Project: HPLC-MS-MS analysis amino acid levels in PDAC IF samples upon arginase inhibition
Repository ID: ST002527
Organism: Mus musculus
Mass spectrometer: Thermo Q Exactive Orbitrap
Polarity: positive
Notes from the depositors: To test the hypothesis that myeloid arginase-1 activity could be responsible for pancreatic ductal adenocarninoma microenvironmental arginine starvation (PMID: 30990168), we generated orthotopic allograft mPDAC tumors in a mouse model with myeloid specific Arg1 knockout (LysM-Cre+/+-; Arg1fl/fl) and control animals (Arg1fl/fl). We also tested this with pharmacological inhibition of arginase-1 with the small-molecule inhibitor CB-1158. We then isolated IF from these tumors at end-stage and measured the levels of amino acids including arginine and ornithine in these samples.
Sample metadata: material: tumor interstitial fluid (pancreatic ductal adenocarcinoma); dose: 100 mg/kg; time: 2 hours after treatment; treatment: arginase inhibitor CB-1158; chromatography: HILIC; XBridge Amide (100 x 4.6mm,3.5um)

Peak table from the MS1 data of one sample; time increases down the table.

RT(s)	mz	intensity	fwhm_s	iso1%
452	322.054	1.3e5	8	-
452	306.080	7.9e4	9	-
452	259.060	7.6e4	29	-
452	216.226	7.4e4	25	-
452	436.110	5.0e4	6	-
452	185.092	3.6e4	14	-
454	158.117	6.6e5	10	-
454	199.039	6.4e5	30	-
454	284.098	3.2e5	8	-
454	216.170	2.0e5	8	-
454	157.064	1.5e5	13	-
454	317.048	1.4e5	10	-
454	204.086	1.2e5	13	-
454	392.150	1.2e5	7	-
454	276.022	1.2e5	9	-
454	129.066	1.0e5	49	-
454	67.042	1.0e5	38	-
454	219.097	9.9e4	10	-
454	106.950	8.3e4	20	-
454	289.052	6.6e4	10	-
454	171.113	5.9e4	16	-
454	121.040	5.1e4	10	-
455	177.137	6.4e5	10	-
455	104.053	5.8e5	11	-
455	157.071	5.5e5	10	-
455	155.075	5.3e5	11	-
455	114.893	3.5e5	41	-
455	98.919	3.2e5	23	-
455	140.044	3.0e5	11	-
455	183.061	2.7e5	30	-
455	254.040	1.9e5	11	-
455	107.065	1.8e5	10	-
455	117.491	1.2e5	9	-
455	258.169	1.1e5	14	-
455	63.017	1.0e5	7	-
455	151.055	1.0e5	14	-
455	343.069	8.9e4	7	-
455	349.083	7.9e4	6	-
455	172.851	7.0e4	8	-
455	93.065	5.7e4	46	-
455	145.133	5.3e4	10	-
455	88.112	5.3e4	38	-
455	108.060	4.9e4	7	-
456	200.036	8.4e5	10	-
456	162.076	8.0e5	11	-
456	209.996	6.0e5	10	-
456	320.301	5.5e5	7	-
456	194.022	4.5e5	10	-
456	231.983	4.1e5	11	-
456	263.244	2.3e5	9	-
456	151.058	2.2e5	11	-
456	255.184	2.1e5	7	-
456	126.055	1.7e5	60	-
456	291.995	1.5e5	11	-
456	248.026	1.4e5	9	-
456	60.057	1.0e5	26	-
456	273.968	1.0e5	9	-
456	238.062	1.0e5	10	-
456	218.007	9.1e4	7	-
456	224.112	7.9e4	17	-
456	270.008	7.8e4	10	-
456	276.101	7.3e4	6	-
456	313.986	7.2e4	9	-
456	145.097	6.8e4	24	-
456	124.024	6.4e4	13	-
456	82.026	5.7e4	27	-
456	245.115	4.9e4	16	-
456	251.043	4.8e4	9	-
456	154.065	4.5e4	9	-
458	202.155	5.6e5	10	-
458	138.938	3.3e5	21	-
458	225.970	2.4e5	11	-
458	157.078	2.1e5	11	-
458	176.149	1.7e5	7	-
458	238.045	1.5e5	11	-
458	139.018	1.2e5	31	-
458	122.964	1.1e5	18	-
458	160.901	9.9e4	20	-
458	120.103	9.8e4	33	-
458	144.927	9.4e4	17	-
458	285.982	9.1e4	9	-
458	298.012	9.1e4	9	-
458	362.312	8.4e4	7	-
458	111.059	8.3e4	9	-
458	252.972	5.8e4	16	-
459	202.969	3.7e5	20	-
459	216.054	2.8e5	11	-
459	222.071	2.6e5	9	-
459	146.018	2.5e5	24	-
459	78.956	1.6e5	24	-
459	182.057	1.5e5	9	-
459	276.075	1.3e5	9	-
459	157.039	1.3e5	9	-
459	181.094	1.2e5	6	-
459	117.492	1.2e5	6	-
459	220.941	7.5e4	11	-
459	297.990	7.0e4	20	-
459	208.162	6.0e4	27	-
461	118.133	4.7e5	9	-
461	237.978	4.4e5	24	-
461	118.094	4.1e5	11	-
461	218.943	3.8e5	17	-
461	199.001	3.5e5	30	-
461	278.955	2.7e5	17	-
461	196.952	2.5e5	26	-
461	186.995	2.4e5	18	-
461	180.978	2.2e5	24	-
461	260.044	2.2e5	29	-
461	94.930	1.8e5	20	-
461	240.109	1.8e5	11	-
461	234.917	1.7e5	10	-
461	223.058	1.6e5	23	-
461	166.107	1.4e5	11	-
461	298.057	1.3e5	10	-
461	244.111	1.1e5	14	-
461	314.030	1.0e5	13	-
461	207.998	9.6e4	7	-
461	98.975	7.9e4	37	-
461	110.060	7.3e4	23	-
462	247.201	6.2e5	10	17
462	321.201	5.3e5	10	20
462	222.183	3.2e5	9	-
462	245.149	2.1e5	21	-
462	262.981	1.6e5	13	-
462	118.103	1.5e5	11	-
462	166.051	1.3e5	27	-
462	294.929	1.3e5	18	-
462	182.026	8.1e4	26	-
462	158.996	8.1e4	27	-
462	339.017	6.7e4	6	-
462	224.087	6.6e4	27	-
462	228.232	5.5e4	17	-
464	206.027	7.0e4	20	-
464	240.999	5.2e4	13	-
465	252.046	5.3e5	7	-
465	148.114	5.2e5	21	-
465	189.987	4.5e5	8	-
465	199.999	2.7e5	37	-
465	205.961	2.4e5	10	-
465	167.031	2.2e5	10	-
465	206.077	2.1e5	31	-
465	174.013	2.1e5	8	-
465	85.028	1.8e5	8	-
465	185.021	1.8e5	30	-
465	324.082	1.8e5	7	-
465	104.116	1.8e5	17	-
465	257.992	1.2e5	8	-
465	269.044	1.2e5	7	-
465	103.615	1.0e5	17	-
465	104.602	1.0e5	20	-
465	308.107	1.0e5	8	-
465	280.049	9.6e4	7	-
465	60.081	9.2e4	13	-
465	104.090	9.1e4	23	-
465	104.128	8.6e4	26	-
465	328.031	8.4e4	6	-
465	190.101	7.9e4	10	-
465	302.090	7.7e4	7	-
465	188.128	7.1e4	14	-
465	263.920	5.4e4	6	-
465	280.096	5.2e4	44	-
466	130.067	7.3e5	10	-
466	236.072	3.3e5	7	-
466	183.005	3.0e5	10	-
466	205.121	3.0e5	11	-
466	189.087	2.2e5	10	-
466	268.020	1.8e5	7	-
466	240.065	1.7e5	27	-
466	184.045	1.6e5	33	-
466	233.134	1.5e5	9	-
466	290.076	1.2e5	9	-
466	407.238	1.2e5	7	-
466	270.202	7.9e4	6	-
466	112.112	7.3e4	10	-
466	376.341	6.0e4	16	-
468	178.024	6.0e5	9	-
468	162.050	5.2e5	9	-
468	184.038	4.7e5	9	-
468	123.044	3.8e5	10	-
468	127.076	3.6e5	10	-
468	168.064	3.0e5	9	-
468	194.112	2.0e5	11	-
468	193.998	1.9e5	7	-
468	147.044	1.8e5	13	-
468	211.069	1.6e5	7	-
468	119.049	1.6e5	9	-
468	200.012	1.5e5	7	-
468	144.096	1.5e5	10	-
468	173.081	1.4e5	10	-
468	227.043	1.3e5	9	-
468	74.024	8.0e4	9	-
468	183.078	7.5e4	9	-
469	169.986	8.0e5	9	-
469	176.011	3.0e5	6	-
469	160.036	1.8e5	6	-
469	244.201	1.2e5	13	-
469	204.090	1.1e5	9	-
469	211.012	7.8e4	9	-
471	201.933	7.7e5	9	-
471	104.120	5.5e5	13	-
